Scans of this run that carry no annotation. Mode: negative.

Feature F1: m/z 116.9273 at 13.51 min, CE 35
{"mzs": [73.028, 99.925, 116.927],
 "intensities": [0.011, 0.241, 1.000]}

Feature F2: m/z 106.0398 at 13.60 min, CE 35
{"mzs": [59.995, 64.018, 65.013, 66.018, 68.954, 79.029, 91.102, 106.040],
 "intensities": [0.040, 0.181, 0.229, 0.014, 0.014, 0.020, 0.014, 1.000]}

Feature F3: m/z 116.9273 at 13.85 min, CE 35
{"mzs": [73.028, 99.925, 116.927],
 "intensities": [0.008, 0.258, 1.000]}

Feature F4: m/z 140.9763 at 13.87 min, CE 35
{"mzs": [79.956, 95.983, 140.976],
 "intensities": [0.415, 1.000, 0.233]}

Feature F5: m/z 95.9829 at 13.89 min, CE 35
{"mzs": [77.968, 79.956, 95.979, 95.983],
 "intensities": [0.789, 0.671, 0.203, 1.000]}

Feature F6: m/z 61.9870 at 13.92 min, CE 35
{"mzs": [61.987],
 "intensities": [1.000]}

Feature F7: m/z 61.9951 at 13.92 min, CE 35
{"mzs": [61.987],
 "intensities": [1.000]}

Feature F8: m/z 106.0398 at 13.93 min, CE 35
{"mzs": [58.089, 59.995, 63.064, 64.018, 65.013, 80.109, 106.040],
 "intensities": [0.014, 0.029, 0.014, 0.147, 0.192, 0.013, 1.000]}

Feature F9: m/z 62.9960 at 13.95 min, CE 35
{"mzs": [60.992, 62.996],
 "intensities": [0.006, 1.000]}

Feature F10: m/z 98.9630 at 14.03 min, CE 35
{"mzs": [81.952, 98.963],
 "intensities": [0.345, 1.000]}

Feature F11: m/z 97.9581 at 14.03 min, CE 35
{"mzs": [79.956, 80.956, 81.952, 97.958],
 "intensities": [0.007, 0.075, 0.012, 1.000]}

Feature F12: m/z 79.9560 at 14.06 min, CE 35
{"mzs": [75.092, 79.956],
 "intensities": [0.006, 1.000]}

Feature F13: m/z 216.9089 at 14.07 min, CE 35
{"mzs": [96.959],
 "intensities": [1.000]}

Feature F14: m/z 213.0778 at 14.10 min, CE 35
{"mzs": [63.961, 64.969, 65.968, 92.049, 93.053, 136.043, 137.046, 141.000, 142.004, 147.100, 149.116, 156.011, 157.015, 213.078],
 "intensities": [0.186, 0.498, 0.033, 0.056, 0.073, 0.046, 0.030, 0.048, 0.059, 0.169, 0.281, 0.025, 0.035, 1.000]}

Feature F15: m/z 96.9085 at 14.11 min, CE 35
{"mzs": [79.956],
 "intensities": [1.000]}

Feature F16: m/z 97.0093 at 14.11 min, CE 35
{"mzs": [79.956],
 "intensities": [1.000]}

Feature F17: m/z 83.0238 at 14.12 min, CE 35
{"mzs": [62.934, 65.998, 83.024],
 "intensities": [0.020, 0.025, 1.000]}

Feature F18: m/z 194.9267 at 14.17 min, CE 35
{"mzs": [96.959],
 "intensities": [1.000]}

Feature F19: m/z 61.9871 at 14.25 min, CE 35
{"mzs": [61.987],
 "intensities": [1.000]}

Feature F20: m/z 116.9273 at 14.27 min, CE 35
{"mzs": [73.028, 90.009, 99.007, 99.925, 116.927],
 "intensities": [0.036, 0.013, 0.006, 0.254, 1.000]}

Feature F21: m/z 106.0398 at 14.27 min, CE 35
{"mzs": [52.036, 59.995, 64.018, 65.013, 69.066, 69.068, 97.057, 106.040],
 "intensities": [0.011, 0.019, 0.179, 0.213, 0.012, 0.015, 0.012, 1.000]}

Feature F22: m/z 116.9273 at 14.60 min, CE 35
{"mzs": [73.028, 90.008, 99.925, 116.927],
 "intensities": [0.019, 0.010, 0.222, 1.000]}

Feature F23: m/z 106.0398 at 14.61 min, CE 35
{"mzs": [59.995, 64.018, 65.013, 106.040],
 "intensities": [0.031, 0.137, 0.207, 1.000]}

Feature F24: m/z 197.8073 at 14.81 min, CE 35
{"mzs": [55.560, 56.105, 56.829, 57.103, 69.455, 78.370, 123.927, 130.812, 155.068, 164.352],
 "intensities": [0.947, 0.881, 0.898, 0.837, 0.918, 0.971, 1.000, 0.888, 0.990, 0.927]}

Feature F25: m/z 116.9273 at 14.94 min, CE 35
{"mzs": [73.028, 99.925, 116.927],
 "intensities": [0.023, 0.248, 1.000]}

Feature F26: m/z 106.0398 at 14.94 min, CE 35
{"mzs": [53.989, 59.995, 60.075, 60.888, 60.918, 61.974, 64.018, 65.013, 66.004, 71.055, 79.019, 79.029, 82.867, 106.040],
 "intensities": [0.010, 0.022, 0.009, 0.013, 0.010, 0.009, 0.158, 0.190, 0.009, 0.010, 0.009, 0.021, 0.009, 1.000]}

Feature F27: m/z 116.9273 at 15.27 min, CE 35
{"mzs": [73.028, 90.008, 99.925, 116.927],
 "intensities": [0.015, 0.007, 0.243, 1.000]}

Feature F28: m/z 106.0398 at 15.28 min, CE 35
{"mzs": [59.995, 64.018, 65.013, 83.950, 106.040],
 "intensities": [0.021, 0.148, 0.199, 0.009, 1.000]}

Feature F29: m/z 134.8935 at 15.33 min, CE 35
{"mzs": [65.013, 65.997, 82.040, 90.994, 92.024, 93.044, 94.028, 99.925, 123.974, 134.894],
 "intensities": [0.025, 0.015, 0.015, 0.013, 0.028, 0.014, 0.012, 0.020, 0.014, 1.000]}

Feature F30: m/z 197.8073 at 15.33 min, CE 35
{"mzs": [160.841, 162.838, 197.807],
 "intensities": [0.387, 1.000, 0.440]}

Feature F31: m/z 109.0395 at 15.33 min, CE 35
{"mzs": [58.029, 67.029, 68.013, 82.029, 109.040],
 "intensities": [0.077, 1.000, 0.111, 0.146, 0.462]}

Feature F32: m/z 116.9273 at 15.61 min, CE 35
{"mzs": [73.028, 99.925, 116.927],
 "intensities": [0.012, 0.250, 1.000]}

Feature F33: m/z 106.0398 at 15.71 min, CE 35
{"mzs": [59.995, 63.926, 64.018, 65.013, 99.913, 106.040],
 "intensities": [0.060, 0.027, 0.113, 0.159, 0.037, 1.000]}

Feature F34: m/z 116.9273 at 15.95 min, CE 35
{"mzs": [73.028, 99.925, 116.927],
 "intensities": [0.009, 0.249, 1.000]}

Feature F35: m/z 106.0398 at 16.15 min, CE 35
{"mzs": [50.024, 50.961, 50.990, 64.018, 65.013, 106.040],
 "intensities": [0.021, 0.021, 0.021, 0.151, 0.193, 1.000]}

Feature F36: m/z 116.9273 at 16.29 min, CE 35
{"mzs": [73.028, 99.925, 116.927],
 "intensities": [0.007, 0.233, 1.000]}

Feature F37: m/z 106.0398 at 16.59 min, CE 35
{"mzs": [59.995, 64.018, 65.013, 72.909, 73.949, 75.089, 79.951, 106.040],
 "intensities": [0.031, 0.115, 0.258, 0.024, 0.021, 0.022, 0.022, 1.000]}

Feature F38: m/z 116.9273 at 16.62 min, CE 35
{"mzs": [73.028, 99.925, 116.927],
 "intensities": [0.011, 0.240, 1.000]}

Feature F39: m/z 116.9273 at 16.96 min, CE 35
{"mzs": [73.028, 90.008, 99.925, 116.927],
 "intensities": [0.017, 0.006, 0.244, 1.000]}

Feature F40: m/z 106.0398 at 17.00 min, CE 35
{"mzs": [59.995, 64.010, 64.018, 65.013, 106.040],
 "intensities": [0.037, 0.024, 0.167, 0.170, 1.000]}

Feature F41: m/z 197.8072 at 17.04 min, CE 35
{"mzs": [51.236, 51.339, 51.657, 51.820, 75.437, 78.958, 84.501, 86.842, 91.789, 100.791, 104.723, 106.001, 119.426, 187.524],
 "intensities": [0.753, 0.844, 0.715, 0.961, 1.000, 0.991, 0.744, 0.778, 0.826, 0.810, 0.747, 0.783, 0.831, 0.846]}

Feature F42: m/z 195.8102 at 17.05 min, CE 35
{"mzs": [109.073, 177.894, 177.928],
 "intensities": [0.095, 1.000, 0.127]}

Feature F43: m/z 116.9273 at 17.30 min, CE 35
{"mzs": [73.028, 90.009, 99.925, 116.927],
 "intensities": [0.018, 0.010, 0.244, 1.000]}

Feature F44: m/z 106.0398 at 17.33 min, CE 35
{"mzs": [59.995, 63.906, 64.018, 65.013, 79.029, 106.040],
 "intensities": [0.021, 0.015, 0.159, 0.173, 0.016, 1.000]}

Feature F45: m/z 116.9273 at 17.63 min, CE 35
{"mzs": [67.050, 73.028, 90.008, 99.925, 116.927],
 "intensities": [0.005, 0.016, 0.010, 0.238, 1.000]}

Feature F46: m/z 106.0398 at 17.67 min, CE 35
{"mzs": [59.995, 63.980, 64.018, 65.013, 79.029, 106.040],
 "intensities": [0.015, 0.009, 0.144, 0.192, 0.011, 1.000]}

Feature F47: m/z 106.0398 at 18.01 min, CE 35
{"mzs": [64.018, 65.013, 79.029, 106.040],
 "intensities": [0.164, 0.182, 0.016, 1.000]}

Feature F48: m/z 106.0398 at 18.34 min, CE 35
{"mzs": [59.995, 64.018, 65.013, 106.040],
 "intensities": [0.017, 0.170, 0.184, 1.000]}

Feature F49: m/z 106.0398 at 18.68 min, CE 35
{"mzs": [56.071, 62.080, 64.018, 65.013, 75.882, 79.029, 88.936, 106.040],
 "intensities": [0.012, 0.015, 0.136, 0.176, 0.013, 0.013, 0.013, 1.000]}

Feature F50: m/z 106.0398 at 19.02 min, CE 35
{"mzs": [59.995, 64.018, 65.013, 69.930, 106.040],
 "intensities": [0.028, 0.143, 0.167, 0.015, 1.000]}

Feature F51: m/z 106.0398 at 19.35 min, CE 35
{"mzs": [63.035, 64.018, 65.013, 106.040],
 "intensities": [0.010, 0.157, 0.168, 1.000]}

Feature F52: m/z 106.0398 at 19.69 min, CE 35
{"mzs": [59.995, 64.018, 65.013, 71.920, 93.099, 106.040],
 "intensities": [0.022, 0.145, 0.224, 0.021, 0.026, 1.000]}

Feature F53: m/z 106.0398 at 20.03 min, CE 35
{"mzs": [64.018, 65.013, 75.055, 79.029, 106.040],
 "intensities": [0.142, 0.202, 0.010, 0.011, 1.000]}

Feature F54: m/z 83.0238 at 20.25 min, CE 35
{"mzs": [65.013, 68.000, 83.024],
 "intensities": [0.024, 0.028, 1.000]}

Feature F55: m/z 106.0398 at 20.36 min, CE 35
{"mzs": [62.950, 64.018, 65.013, 79.029, 106.040],
 "intensities": [0.012, 0.130, 0.181, 0.012, 1.000]}

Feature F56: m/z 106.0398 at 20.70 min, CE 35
{"mzs": [64.018, 65.013, 65.985, 106.040],
 "intensities": [0.130, 0.202, 0.011, 1.000]}

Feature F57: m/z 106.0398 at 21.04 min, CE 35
{"mzs": [64.018, 65.013, 68.884, 69.924, 91.007, 106.040],
 "intensities": [0.149, 0.202, 0.009, 0.009, 0.009, 1.000]}

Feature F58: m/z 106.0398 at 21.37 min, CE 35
{"mzs": [51.077, 64.018, 65.013, 65.908, 70.066, 106.040],
 "intensities": [0.009, 0.150, 0.172, 0.013, 0.010, 1.000]}

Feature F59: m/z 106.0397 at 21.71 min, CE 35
{"mzs": [59.995, 64.018, 65.013, 74.958, 74.966, 79.029, 83.021, 106.040],
 "intensities": [0.010, 0.119, 0.175, 0.010, 0.009, 0.021, 0.009, 1.000]}

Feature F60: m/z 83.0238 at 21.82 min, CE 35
{"mzs": [58.008, 62.943, 65.013, 68.000, 74.944, 83.024],
 "intensities": [0.014, 0.013, 0.028, 0.018, 0.015, 1.000]}

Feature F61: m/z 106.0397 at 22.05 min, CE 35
{"mzs": [59.995, 60.901, 62.919, 62.993, 64.018, 65.013, 79.029, 99.860, 106.040],
 "intensities": [0.016, 0.011, 0.012, 0.013, 0.138, 0.206, 0.013, 0.010, 1.000]}

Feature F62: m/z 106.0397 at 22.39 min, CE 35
{"mzs": [62.938, 62.950, 62.952, 64.018, 65.013, 74.944, 106.040],
 "intensities": [0.010, 0.010, 0.011, 0.151, 0.178, 0.011, 1.000]}

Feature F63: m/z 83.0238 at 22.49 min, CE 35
{"mzs": [62.926, 65.013, 83.024],
 "intensities": [0.011, 0.032, 1.000]}

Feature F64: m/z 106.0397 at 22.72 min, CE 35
{"mzs": [56.951, 57.988, 63.015, 64.018, 65.013, 74.973, 79.029, 96.133, 106.040],
 "intensities": [0.008, 0.009, 0.010, 0.128, 0.192, 0.011, 0.012, 0.010, 1.000]}

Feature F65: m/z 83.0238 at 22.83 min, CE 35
{"mzs": [57.942, 62.938, 65.013, 68.000, 83.024],
 "intensities": [0.010, 0.010, 0.027, 0.013, 1.000]}

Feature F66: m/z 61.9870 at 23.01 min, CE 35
{"mzs": [61.987],
 "intensities": [1.000]}

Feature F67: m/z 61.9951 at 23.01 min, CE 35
{"mzs": [61.987],
 "intensities": [1.000]}

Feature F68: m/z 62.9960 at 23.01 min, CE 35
{"mzs": [62.996],
 "intensities": [1.000]}

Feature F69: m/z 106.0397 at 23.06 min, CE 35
{"mzs": [52.984, 63.020, 63.032, 64.018, 65.013, 71.056, 79.029, 91.955, 106.040],
 "intensities": [0.007, 0.008, 0.008, 0.145, 0.185, 0.006, 0.019, 0.007, 1.000]}

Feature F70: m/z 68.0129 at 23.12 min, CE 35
{"mzs": [50.002, 65.997, 68.013],
 "intensities": [0.471, 0.035, 1.000]}

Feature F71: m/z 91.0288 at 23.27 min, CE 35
{"mzs": [50.002, 51.962, 59.966, 60.957, 64.006, 64.018, 65.013, 74.990, 91.029],
 "intensities": [0.299, 0.012, 0.020, 0.012, 0.012, 0.054, 0.013, 0.287, 1.000]}

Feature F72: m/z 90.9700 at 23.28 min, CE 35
{"mzs": [50.002, 59.966, 62.050, 64.005, 64.018, 65.013, 74.990, 90.970],
 "intensities": [0.565, 0.040, 0.028, 0.049, 0.115, 0.026, 0.585, 1.000]}

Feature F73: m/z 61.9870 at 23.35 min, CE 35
{"mzs": [61.987],
 "intensities": [1.000]}

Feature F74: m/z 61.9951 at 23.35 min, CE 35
{"mzs": [61.987],
 "intensities": [1.000]}

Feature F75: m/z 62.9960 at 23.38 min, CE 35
{"mzs": [60.992, 62.996],
 "intensities": [0.008, 1.000]}

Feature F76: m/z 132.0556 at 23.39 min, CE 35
{"mzs": [50.002, 64.018, 65.013, 67.029, 81.045, 91.029, 105.045, 127.846, 132.056],
 "intensities": [0.077, 0.104, 0.123, 0.719, 0.205, 1.000, 0.316, 0.038, 0.702]}

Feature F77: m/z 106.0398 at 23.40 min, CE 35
{"mzs": [52.026, 62.934, 64.018, 65.013, 68.077, 79.029, 106.040],
 "intensities": [0.006, 0.005, 0.135, 0.204, 0.005, 0.013, 1.000]}

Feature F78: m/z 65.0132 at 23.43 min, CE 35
{"mzs": [64.005, 65.013],
 "intensities": [0.051, 1.000]}

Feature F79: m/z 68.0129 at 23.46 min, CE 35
{"mzs": [50.002, 65.997, 68.013],
 "intensities": [0.460, 0.038, 1.000]}

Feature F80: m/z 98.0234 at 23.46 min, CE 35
{"mzs": [66.008, 80.013, 98.023],
 "intensities": [0.042, 0.041, 1.000]}

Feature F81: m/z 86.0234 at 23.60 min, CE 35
{"mzs": [50.959, 52.956, 57.992, 68.013, 86.023],
 "intensities": [0.041, 0.038, 0.060, 0.060, 1.000]}

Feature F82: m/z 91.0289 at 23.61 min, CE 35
{"mzs": [50.002, 62.957, 63.046, 64.006, 64.018, 65.013, 74.990, 75.050, 91.029],
 "intensities": [0.340, 0.009, 0.008, 0.015, 0.060, 0.015, 0.202, 0.009, 1.000]}

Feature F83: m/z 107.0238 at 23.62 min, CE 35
{"mzs": [64.005, 65.013, 65.997, 66.009],
 "intensities": [0.085, 1.000, 0.175, 0.072]}

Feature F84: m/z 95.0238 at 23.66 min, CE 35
{"mzs": [68.013, 76.969, 95.024],
 "intensities": [0.046, 1.000, 0.064]}

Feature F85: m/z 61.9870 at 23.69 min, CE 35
{"mzs": [61.987],
 "intensities": [1.000]}

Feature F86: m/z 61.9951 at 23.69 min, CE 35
{"mzs": [61.987],
 "intensities": [1.000]}

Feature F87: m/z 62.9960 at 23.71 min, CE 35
{"mzs": [50.067, 53.049, 60.992, 62.996],
 "intensities": [0.005, 0.005, 0.006, 1.000]}

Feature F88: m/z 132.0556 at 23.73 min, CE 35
{"mzs": [50.002, 64.018, 65.013, 67.029, 74.927, 77.013, 81.045, 91.029, 105.045, 111.135, 123.938, 132.056],
 "intensities": [0.030, 0.067, 0.135, 0.636, 0.038, 0.035, 0.182, 1.000, 0.263, 0.025, 0.036, 0.623]}

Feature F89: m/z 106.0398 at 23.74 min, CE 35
{"mzs": [64.018, 65.013, 65.997, 79.029, 106.040],
 "intensities": [0.132, 0.204, 0.006, 0.018, 1.000]}

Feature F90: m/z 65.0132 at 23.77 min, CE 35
{"mzs": [64.005, 65.013],
 "intensities": [0.050, 1.000]}

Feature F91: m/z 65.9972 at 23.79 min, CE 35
{"mzs": [65.997, 66.009],
 "intensities": [0.975, 1.000]}

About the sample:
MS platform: Q Exactive
Preparation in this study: Cells on glass fiber filters extracted with 40:40:20 methanol:acetonitrile:water with 0.01% formic acid, dried, reconstituted in water; HILIC (SeQuant ZIC-pHILIC) LC-MS on Q Exactive HF-X, polarity switching, 60-900 m/z.
Run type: pooled QC
Method: HILIC negative mode
Run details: chromatography: HILIC; SeQuant ZIC- pHILIC (150 x 2.1mm,5um); material: Bacterial cells
Project: Homarine catabolism: Ruegeria pomeroyi DSS-3 comparative metabolomics under homarine and glucose supported growth
